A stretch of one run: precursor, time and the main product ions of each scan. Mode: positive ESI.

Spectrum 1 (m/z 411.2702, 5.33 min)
m/e: 411.2681,409.2530,295.1465,409.2183,148.0595,263.2027,310.1777,102.0578,176.0889,290.1839,271.1708,309.1726,198.1530,335.2275,144.0946,294.1179,193.0603,272.2227
rel. int.: 1000,245,227,206,122,111,107,105,101,100,93,93,88,88,87,86,85,82

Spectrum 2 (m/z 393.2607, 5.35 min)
m/e: 393.2637,391.2041,391.1562,391.2515,371.2188,171.1181,377.1689,378.3385,129.0916,391.3361,114.0576,293.2245,361.2230,317.2293,373.2676,290.1852,270.0998,276.1374
rel. int.: 1000,133,97,84,79,62,59,58,53,52,51,50,48,45,45,43,43,43

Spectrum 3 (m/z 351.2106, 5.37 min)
m/e: 207.0979,351.2092,349.1970,207.0652,221.1146,239.1247,263.1272,277.2130,349.2358,235.1293,317.2098,335.2591,225.0450,265.1443,175.1180,316.2014,167.0998,165.0662
rel. int.: 1000,712,451,302,262,245,200,198,178,166,133,131,128,126,118,115,110,109

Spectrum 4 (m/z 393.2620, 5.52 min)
m/e: 393.2618,391.2370,391.2138,375.2458,391.1625,223.1399,299.2375,247.2250,338.2743,292.2036,223.1124,371.1807,105.0321,133.0981,137.0681,352.2878,221.0936,227.1150
rel. int.: 1000,151,97,82,72,68,68,65,57,53,52,52,50,50,49,48,47,47

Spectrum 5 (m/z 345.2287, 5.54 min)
m/e: 163.0769,189.1107,164.0757,327.2577,173.1226,83.0877,165.0921,279.2327,325.2289,281.2434,326.2467,121.0999,183.1132,109.1007,245.1931,131.0855,191.1317,292.2484
rel. int.: 1000,442,341,294,230,207,185,170,165,156,143,134,129,121,107,106,104,103

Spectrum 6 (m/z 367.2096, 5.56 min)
m/e: 367.2061,365.1327,207.0965,365.2403,365.2150,365.0639,347.2220,211.0889,221.1149,247.2139,181.0780,179.1072,255.1258,350.2420,365.0063,183.1358,193.0840,273.1752
rel. int.: 1000,823,244,151,131,98,66,54,52,48,46,46,38,36,36,35,35,35

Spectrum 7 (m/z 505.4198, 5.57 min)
m/e: 149.0598,505.4185,193.0899,293.1040,105.0336,150.0639,503.2960,337.1081,294.1118,293.0658,337.1325,194.0931,99.0811,194.0696,195.1271,213.1154,487.3602,250.1196
rel. int.: 1000,376,354,293,184,149,122,86,82,79,68,57,51,51,49,49,46,44

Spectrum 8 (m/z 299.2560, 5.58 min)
m/e: 299.2540,263.2360,279.2339,281.2131,279.1922,207.1751,282.2528,97.1047,245.2202,282.2089,109.0992,137.1313,297.2086,297.2344,149.1363,96.0470,93.0730,281.2593
rel. int.: 1000,498,488,277,222,198,191,185,183,180,166,166,163,147,143,142,140,140

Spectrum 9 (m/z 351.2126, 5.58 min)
m/e: 233.0803,351.2104,123.0067,349.2008,234.0865,223.0881,277.2186,207.1019,233.0374,335.2629,193.0852,235.0762,221.0696,335.2342,227.0907,261.2189,234.1308,250.1056
rel. int.: 1000,733,262,150,89,89,80,70,69,67,49,47,46,43,42,41,40,40

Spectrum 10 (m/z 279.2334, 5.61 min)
m/e: 95.0875,262.2302,233.2215,261.2168,277.2255,263.1928,155.0674,261.1804,263.0741,244.2065,98.1070,177.1626,137.1299,169.1126,125.1282,147.1139,93.0271,157.1069
rel. int.: 1000,786,707,700,664,600,579,529,514,486,471,464,443,443,436,429,414,414

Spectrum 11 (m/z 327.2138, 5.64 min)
m/e: 293.2066,175.1009,327.2139,193.1250,307.2592,157.0829,294.2098,275.1965,295.2249,139.0747,263.1982,153.1247,229.1466,167.1057,309.2196,197.0827,107.0425,251.1969
rel. int.: 1000,298,287,269,269,242,228,207,207,201,199,195,195,187,181,179,164,160

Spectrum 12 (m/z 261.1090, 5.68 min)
m/e: 261.1056,245.2175,217.0762,165.1697,107.0900,219.0810,91.0862,227.1609,165.0998,161.0995,165.0373,175.1203,91.0624,258.8083,147.1642,247.2378
rel. int.: 1000,60,43,39,35,29,28,26,25,24,23,23,17,16,11,9

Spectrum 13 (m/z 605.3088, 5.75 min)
m/e: 337.1048,338.1057,333.2072,291.1877,292.1996,337.2354,335.2238,293.1988,291.1537
rel. int.: 1000,193,100,97,54,48,44,36,33

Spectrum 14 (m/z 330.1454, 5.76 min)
m/e: 163.0757,149.0608,119.0489,150.0578,167.1450,293.2180,164.0793,177.1262,312.2171,295.2323,277.2141,125.0690,85.0237,311.2156,113.1007,174.1019,143.0735,155.1026
rel. int.: 1000,957,199,122,120,100,95,95,87,86,85,83,82,82,77,76,75,75

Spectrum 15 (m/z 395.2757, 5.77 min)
m/e: 395.2766,393.2547,95.0785,113.9853,81.0730,388.1676,303.2405,125.0988,281.0370,303.2241,191.1081,239.1423,236.1536,101.0668,253.1090,343.1852,217.1610,207.0979
rel. int.: 1000,75,29,26,24,24,22,21,21,20,20,20,19,18,18,18,17,17

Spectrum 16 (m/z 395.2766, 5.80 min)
m/e: 395.2759,393.2625,393.1649,379.2884,135.0419,293.1872,377.2327,393.2267,303.2351,221.1141,111.0840,175.1385,378.2988,91.0529,191.1106,249.2216,360.1754,362.2700
rel. int.: 1000,46,24,20,16,16,16,15,14,14,14,14,14,14,13,13,13,13

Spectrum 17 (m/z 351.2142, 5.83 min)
m/e: 123.0062,275.1966,223.0840,193.0777,195.1056,205.1137,222.0895,179.1421,333.2004,237.1605,237.1131,193.1223,207.1406,247.2081,198.0497,207.0878,349.2169,235.0507
rel. int.: 1000,909,409,274,274,261,230,209,209,202,198,187,185,185,183,183,183,176

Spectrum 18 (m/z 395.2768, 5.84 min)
m/e: 395.2754,393.2578,393.2162,95.0897,293.2098,251.1995,132.0690,211.1790,151.1156,223.2088,253.1107,325.1193,199.1159,303.2022,109.0285,393.1819,141.1255,183.0779
rel. int.: 1000,170,45,37,31,29,24,23,21,21,21,21,21,21,19,19,18,18

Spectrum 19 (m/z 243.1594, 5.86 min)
m/e: 243.1583,187.1321,123.1159,169.1184,133.0995,93.0708,161.1333,221.1149,105.0211,85.0693,224.2059,111.0884,155.1072,187.0767,97.0667,110.1001,191.1030,109.1044
rel. int.: 1000,304,117,109,90,60,45,41,39,38,38,37,35,33,32,28,28,27

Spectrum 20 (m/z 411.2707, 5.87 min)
m/e: 411.2716,295.1474,225.1095,409.2434,296.1538,283.1550,297.1702,169.0437,393.2676,309.1715,226.1163,253.1400,239.1170,268.1601,188.0314,163.0766,333.2013,391.3926
rel. int.: 1000,517,114,94,76,68,49,46,39,34,33,30,27,26,26,25,23,23

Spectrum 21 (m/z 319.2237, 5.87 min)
m/e: 319.2240,301.2036,317.2128,107.0444,151.0607,195.1178,285.1650,173.1225,131.0949,151.1144,279.2401,255.0503,273.1750,179.1735,248.1457,305.1826,150.0674,95.0480
rel. int.: 1000,95,63,34,32,25,25,24,23,23,22,21,21,20,20,20,20,19

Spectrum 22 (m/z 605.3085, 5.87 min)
m/e: 337.1058,338.1059,337.2308,291.1916,338.2362,335.2240,319.2262,338.0640,339.1132,603.3574,261.1139
rel. int.: 1000,237,204,80,72,66,64,54,36,33,32

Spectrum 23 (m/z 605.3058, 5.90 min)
m/e: 337.1053,365.1360,319.2232,337.2348,338.1075,261.1079,309.2087,292.1908,219.0982,291.1950,307.2204,333.1974,179.0637,293.2118,602.3732,227.1655,189.1169,365.0878
rel. int.: 1000,316,194,144,138,126,106,98,95,94,79,75,70,64,57,52,51,50

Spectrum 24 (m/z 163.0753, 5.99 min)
m/e: 163.0775,105.0335,106.0382,91.0552,106.0015
rel. int.: 1000,340,87,23,21

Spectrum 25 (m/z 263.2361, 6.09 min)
m/e: 263.2327,245.2194,109.0982,138.1038,244.1549,246.2394,205.2097,261.2179,85.0934,139.0707,165.1615,135.1140,217.1994,180.1646,119.9214
rel. int.: 1000,206,130,95,95,74,70,66,63,63,59,55,53,44,34

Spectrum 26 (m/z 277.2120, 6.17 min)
m/e: 277.2117,95.0857,153.1260,119.0886,161.1348,135.1107,163.1332,183.1238,193.1340,151.1117,93.0711,261.2260,187.1280,150.1229,191.1510,275.2037,121.0928,93.0609
rel. int.: 1000,167,165,145,135,132,132,132,124,110,106,103,98,93,89,87,84,81

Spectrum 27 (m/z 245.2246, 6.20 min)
m/e: 245.2270,121.1047,124.0878,95.0485,145.0642,122.0847,147.1136,165.1531,161.1373,217.1874,189.1061,189.1609,209.1506,95.0825,105.0690,122.1062,116.8893,226.1564
rel. int.: 1000,108,73,61,60,53,53,53,49,47,46,45,45,44,42,41,36,34

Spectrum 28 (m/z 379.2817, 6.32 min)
m/e: 379.2792,261.1038,377.2607,261.1273,279.2354,363.3014,244.2239,105.0370,279.0463,107.0886,166.1675,155.0773,339.2672,377.2306,249.1350,263.1583,318.2222,100.0779
rel. int.: 1000,139,114,72,59,56,55,45,43,39,39,38,36,34,33,33,33,33

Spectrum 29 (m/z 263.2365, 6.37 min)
m/e: 263.2329,245.2230,109.1038,95.0887,175.1544,97.0673,179.1793,97.1015,246.2414,161.1285,135.1206,165.1612,205.1708,111.0860,147.1157,205.1954,123.1160,121.1038
rel. int.: 1000,356,235,177,100,93,93,92,90,89,88,84,84,78,72,72,63,56

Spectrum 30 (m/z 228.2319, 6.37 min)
m/e: 228.2294,109.1022,195.1162,167.1231,151.0991,210.1534,145.1001,169.0609,173.1356,88.0774,165.0878,209.1410,141.0889,209.1150,127.1135,191.1176,211.0916,209.1605
rel. int.: 1000,72,65,60,46,43,42,39,39,36,36,36,31,31,28,27,21,20

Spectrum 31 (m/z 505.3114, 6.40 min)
m/e: 505.3077,319.2228,205.0844,211.0895,503.2914,149.0585,121.0680,219.1011,147.1234,318.2104,503.3372,503.2231,307.1819,193.0822,239.1264,277.1687,151.0569,225.0619
rel. int.: 1000,121,115,109,103,95,83,81,76,74,73,70,67,66,65,63,59,59

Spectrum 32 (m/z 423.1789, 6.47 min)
m/e: 423.1772,301.1369,421.2660,421.3019,302.1509,367.1973,239.1504,177.1090,321.2096,161.1008,407.3123,271.2056,261.1876,242.1960,377.2708,99.0843,377.2164,321.2429
rel. int.: 1000,103,65,41,37,20,18,18,15,15,14,13,13,13,13,12,12,12

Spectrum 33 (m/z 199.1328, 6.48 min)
m/e: 199.1326,87.0418,95.0836,181.1203,174.9638,96.0773,97.1019,142.0946,159.0936,123.0694,91.0418,97.0709
rel. int.: 1000,150,67,31,27,24,22,17,17,16,16,15

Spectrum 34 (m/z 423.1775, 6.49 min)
m/e: 423.1787,301.1328,421.2882,421.2460,239.1456,421.3473,377.2734,279.2289,385.3014,421.1527,282.2059,196.1056,365.1707,189.0775,110.1059,85.0585,266.1571,241.1930
rel. int.: 1000,111,103,96,48,41,40,27,24,23,21,21,21,20,19,19,19,18

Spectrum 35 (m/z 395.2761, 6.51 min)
m/e: 395.2753,279.1568,239.1253,140.0493,153.0516,377.2676,225.1116,280.1623,172.0351,378.2634,293.1741,223.1349,210.1219,253.1378,393.2174,181.0831,261.2185,393.2820
rel. int.: 1000,128,106,81,78,74,67,42,40,37,32,29,26,26,26,23,21,20

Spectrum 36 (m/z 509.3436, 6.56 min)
m/e: 221.1134,235.1306,319.2229,507.3382,509.3487,295.1861,327.2007,191.1401,320.2305,222.1217,337.2344,89.0625,249.1464,211.0937,207.1349,321.2408,195.1210,177.1104
rel. int.: 1000,410,319,253,212,208,173,135,122,113,93,91,78,72,65,56,51,49

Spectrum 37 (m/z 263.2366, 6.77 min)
m/e: 263.2330,245.2211,105.0703,165.1614,149.1446,95.0787,247.1725,123.1229,193.1712,175.1178,147.1178,107.0793,93.0725,205.1275,206.1450,123.1050,183.1182,261.2014
rel. int.: 1000,402,165,116,109,106,89,87,86,82,78,75,70,70,68,66,66,66

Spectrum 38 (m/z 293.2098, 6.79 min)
m/e: 293.2102,95.0518,223.1324,151.1104,111.0813,163.1105,277.2378,121.1075,137.0940,180.9900,179.1195,276.2065,79.0576,135.0764,277.1832,175.1075,181.1242,275.1960
rel. int.: 1000,160,154,125,68,60,48,47,41,41,40,38,37,37,37,37,36,36

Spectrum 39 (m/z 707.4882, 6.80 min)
m/e: 707.4854,365.1340,355.2738,365.2735,705.4683,337.1077,705.4310,365.2251,377.2629,391.2224,366.1438,331.1839,705.3529,195.1028,398.2430,131.0773,704.4601,303.2334
rel. int.: 1000,276,82,69,64,57,44,41,37,32,30,28,28,27,27,25,24,23

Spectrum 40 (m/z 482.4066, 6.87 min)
m/e: 465.3804,283.1774,480.3391,165.1141,201.1179,177.1179,466.3521,221.1404,479.3389,221.1922,480.3068,149.0603,480.3815,350.2202,163.0182,463.3230,324.2542,170.0660
rel. int.: 1000,350,228,219,217,200,194,189,189,179,178,172,168,159,148,148,142,140

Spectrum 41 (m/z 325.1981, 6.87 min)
m/e: 325.1996,307.2632,308.2602,323.2540,109.1062,95.0936,289.2357,249.1758,164.1441,255.2045,309.2820,306.2569,82.0745,93.0758,279.2260,167.1021,279.2704,289.1781
rel. int.: 1000,533,100,49,41,39,32,32,30,29,29,29,28,28,27,27,27,26

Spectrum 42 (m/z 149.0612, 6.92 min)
m/e: 149.0574,107.0548,106.0400,105.0331
rel. int.: 1000,120,96,67

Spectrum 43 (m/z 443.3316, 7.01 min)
m/e: 443.3300,441.3212,263.2364,267.1637,184.1175,153.0935,200.1164,381.2487,389.1718,441.2256,251.1288,389.1298,295.2167,285.1705,204.1862,271.1582,333.0913,211.2113
rel. int.: 1000,108,41,41,36,36,35,34,32,31,31,31,30,30,29,29,29,28

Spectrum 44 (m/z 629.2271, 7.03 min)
m/e: 629.2333,261.1109,337.1016,409.1280,409.0975,298.2444,325.2037,627.4144,313.2254,507.1776,287.0816,337.0676,167.0642,281.2472,295.2356,627.3759,297.2461,411.1248
rel. int.: 1000,209,128,71,67,59,51,50,43,42,41,40,38,35,35,35,34,34

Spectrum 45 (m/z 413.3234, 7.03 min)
m/e: 413.3200,148.0626,130.0548,293.2142,293.1905,102.0568,411.3521,294.2168,189.1149,224.1867,227.1234,241.1526,397.2971,396.9175,156.1057,191.1082,395.2940,285.1775
rel. int.: 1000,177,155,155,97,79,79,77,61,61,60,58,58,55,54,52,47,46

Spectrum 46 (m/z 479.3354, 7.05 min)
m/e: 249.1451,479.3292,477.3204,263.1619,319.2287,250.1448,183.1009,335.2107,337.2349,339.2196,167.0641,181.0833,197.0815,477.2562,137.0607,123.0786,317.2139,320.2413
rel. int.: 1000,368,293,195,190,183,161,148,131,119,107,83,81,78,70,61,61,60

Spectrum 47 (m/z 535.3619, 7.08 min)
m/e: 535.3586,207.1354,298.1384,267.1566,251.1283,207.1050,165.0889,533.3151,235.1328,249.1461,533.3520,266.1465,208.1419,253.0995,265.1422,299.1417,235.0785,532.3452
rel. int.: 1000,717,493,309,303,237,226,197,186,181,139,120,106,106,95,94,70,59

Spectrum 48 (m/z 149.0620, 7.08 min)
m/e: 149.0581,105.0344
rel. int.: 1000,433

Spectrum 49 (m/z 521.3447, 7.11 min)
m/e: 521.3458,207.0999,225.1052,256.0935,165.0897,519.3344,367.2113,239.0814,178.0972,209.0798,519.2871,224.0947,254.0736,223.0920,319.2298,353.1813,506.3528,181.0909
rel. int.: 1000,386,363,348,345,316,224,196,174,174,144,131,125,120,96,96,90,88

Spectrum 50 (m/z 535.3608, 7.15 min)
m/e: 535.3587,207.1353,298.1355,251.1253,267.1582,207.0929,165.0875,249.1482,266.1504,533.3563,208.1373,409.2565,253.1033,124.0491,268.1586,252.1332,299.1346,319.2140
rel. int.: 1000,944,561,409,366,280,187,168,152,118,118,103,102,85,80,63,58,54

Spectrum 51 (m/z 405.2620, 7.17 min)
m/e: 405.2656,303.2278,275.2010,403.2866,147.0711,126.1327,107.0741,361.2608,364.1464,304.2338,276.2081,403.3819,139.0408,277.2064,391.3435,337.2388,122.0280,148.1217
rel. int.: 1000,238,105,47,46,43,42,41,36,35,35,32,31,31,30,29,29,27

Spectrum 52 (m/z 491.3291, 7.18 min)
m/e: 211.0953,489.3245,352.1465,141.0968,212.0818,291.2260,439.2008,165.1343,355.2566,191.0621,167.1101,318.1926,173.1286,91.0558,221.1047,223.0686,380.2076,439.1385
rel. int.: 1000,454,262,244,235,219,210,203,171,169,164,162,160,158,158,151,151,151

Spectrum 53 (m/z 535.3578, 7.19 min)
m/e: 207.1351,535.3585,298.1405,207.1008,253.1059,267.1548,251.1219,533.3497,208.1386,249.1319,266.1473,268.1671,165.0930,265.1398,299.1431,409.2504,395.2356,252.1249
rel. int.: 1000,689,498,254,224,215,206,199,122,118,95,87,62,59,58,54,48,48

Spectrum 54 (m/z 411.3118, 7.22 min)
m/e: 177.1214,195.1373,277.2086,411.3142,99.0801,99.0683,149.1362,393.3336,311.2096,173.1218,213.1184,213.1522,241.2085,138.0976,295.2142,179.1465,391.3160,395.3052
rel. int.: 1000,981,733,502,380,350,258,228,221,214,200,189,177,173,171,168,164,161

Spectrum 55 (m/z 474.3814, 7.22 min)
m/e: 143.1096,245.1359,471.3255,207.0982,285.2399,144.1115,472.3568,412.3210,472.3203,471.2937,180.0744,455.3500,155.1058,313.2390,474.3807,125.0991,137.0852,178.1547
rel. int.: 1000,270,255,221,182,172,172,164,162,161,143,115,105,99,96,94,88,84

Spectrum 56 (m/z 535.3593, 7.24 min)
m/e: 535.3630,207.1352,298.1377,207.1014,267.1581,533.3409,251.1228,249.1428,208.1351,266.1470,165.0919,207.0746,253.1203,409.2605,225.0700,252.0984,253.1005,299.1454
rel. int.: 1000,894,498,430,429,371,332,185,176,131,109,85,81,76,74,63,63,61

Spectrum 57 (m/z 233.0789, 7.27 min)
m/e: 233.0618,233.0830,232.1607
rel. int.: 1000,856,206

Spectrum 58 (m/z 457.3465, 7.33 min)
m/e: 457.3472,283.1547,455.3439,455.2948,213.1505,441.3661,140.1134,421.3325,339.2985,440.3801,270.9686,115.0764,163.1157,440.3135,207.1028,327.2010,173.1161,227.1320
rel. int.: 1000,104,72,64,60,46,40,35,35,31,30,29,29,29,28,28,27,27

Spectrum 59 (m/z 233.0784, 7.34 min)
m/e: 233.0802,232.2212,233.4333
rel. int.: 1000,212,37

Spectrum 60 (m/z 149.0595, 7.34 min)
m/e: 149.0597,149.0338
rel. int.: 1000,278

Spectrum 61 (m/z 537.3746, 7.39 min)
m/e: 537.3809,265.1383,535.3539,383.2406,279.1565,207.1017,298.1419,239.1249,207.1312,251.1320,377.2573,266.1430,535.4177,369.2247,265.0927,323.2195,293.1631,183.0949
rel. int.: 1000,886,435,402,360,210,175,168,166,166,156,154,146,138,106,105,99,98

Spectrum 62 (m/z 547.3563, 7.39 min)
m/e: 547.3588,267.1198,545.3561,239.0755,239.0895,207.1401,251.1244,268.1259,267.1590,277.2183,387.2518,228.1709,249.1105,530.3768,240.0897,207.1164,222.0816,249.1446
rel. int.: 1000,84,75,58,55,51,51,40,36,36,36,35,34,32,31,29,29,28

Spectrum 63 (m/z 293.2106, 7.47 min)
m/e: 293.2068,95.0489,275.2051,277.2167,151.1144,95.0903,177.1350,111.0814,259.1920,93.0634,85.0646,149.0229,149.0848,223.1302,159.1199,208.1928,135.1207,91.0546
rel. int.: 1000,353,346,248,220,158,149,144,135,130,120,112,104,102,100,98,97,95

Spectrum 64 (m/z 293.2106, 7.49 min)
m/e: 177.1233,151.1153,277.2154,291.2234,276.1992,176.1413,223.1243,275.1557,205.1010,95.0760,150.1008,151.0803,259.2026,275.1925,211.1837,207.1555,99.0856,290.7095
rel. int.: 1000,898,807,784,750,625,602,602,579,545,523,488,488,488,454,420,330,318

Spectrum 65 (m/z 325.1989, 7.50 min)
m/e: 325.1960,279.2351,170.1267,95.0894,291.1863,135.1165,280.2378,307.1961,183.1440,285.2686,139.1072,309.2206,169.1628,81.0575,219.2052,122.1027,179.1083,247.2044
rel. int.: 1000,318,131,117,112,96,90,85,81,75,74,71,68,66,66,65,62,61

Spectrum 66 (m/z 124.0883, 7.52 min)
m/e: 124.0884,97.0791
rel. int.: 1000,290

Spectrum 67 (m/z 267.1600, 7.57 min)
m/e: 267.1567,209.1184,207.1286,249.1863,249.1502,185.1156,155.1002,163.1503,249.2201,193.0751,213.1173,172.1055,149.1047,91.0446,142.0447,123.0991,209.0932,240.2642
rel. int.: 1000,263,191,185,150,123,111,101,97,94,92,90,88,84,78,76,68,47

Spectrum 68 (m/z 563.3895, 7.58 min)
m/e: 207.1353,563.3885,298.1381,267.1567,251.1254,207.1004,249.1465,165.0896,266.1497,124.0482,561.3743,208.1413,561.4423,268.1569,281.1363,337.2279,365.2714,265.1445
rel. int.: 1000,870,459,353,321,285,246,208,199,159,136,79,67,63,59,52,49,46

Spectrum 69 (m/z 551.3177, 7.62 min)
m/e: 551.3163,549.3605,548.3661,449.2540,495.2583,337.2754,477.2427,279.1473,236.1512,213.1239,450.2575,277.2225,393.1762,207.1023,225.1061,395.2054,361.2686,321.2604
rel. int.: 1000,129,60,37,32,30,27,26,24,23,23,22,20,19,19,19,18,17

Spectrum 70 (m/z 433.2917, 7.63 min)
m/e: 303.2283,433.2922,304.2312,387.3229,431.3185,153.0566,431.2788,167.0863,137.0901,304.1973,181.0799,267.1409,265.1647,231.2108,295.1971,389.2736,234.1054,120.0756
rel. int.: 1000,237,230,116,67,65,64,58,58,57,47,43,42,39,39,36,36,35

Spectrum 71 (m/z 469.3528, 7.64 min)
m/e: 469.3493,293.2120,203.1713,282.2453,170.1210,450.2556,172.1269,95.0862,183.1381,175.1006,453.3371,467.2993,279.2376,311.2653,167.0132,294.2453,454.3507,259.1945
rel. int.: 1000,141,130,117,113,105,99,96,94,88,88,82,81,77,72,72,72,70

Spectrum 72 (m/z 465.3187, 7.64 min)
m/e: 465.3182,242.0777,349.2128,223.0906,463.3422,309.1674,237.1098,429.2941,293.1954,139.0425,276.2168,191.0583,219.1012,210.0850,97.1025,279.2103,297.2182,326.1706
rel. int.: 1000,311,221,218,214,179,174,171,151,148,146,136,136,131,128,128,125,125

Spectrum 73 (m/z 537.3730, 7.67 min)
m/e: 265.1422,537.3759,535.3618,265.2510,266.1402,377.2739,395.2766,383.2369,229.1373,377.2389,279.1608,378.2649,167.0708,338.2303,535.2242,183.1013,369.2183,519.3369
rel. int.: 1000,313,185,155,154,98,66,58,55,54,47,47,46,45,41,38,38,36

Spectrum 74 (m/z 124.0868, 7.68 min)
m/e: 124.0873,83.0610
rel. int.: 1000,80

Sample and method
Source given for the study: environmental samples
Acquired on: maXis
Material: soil swab near human cadaver
Treatment: cadaver decomposition
Setting: semi-arid steppe facility
Method: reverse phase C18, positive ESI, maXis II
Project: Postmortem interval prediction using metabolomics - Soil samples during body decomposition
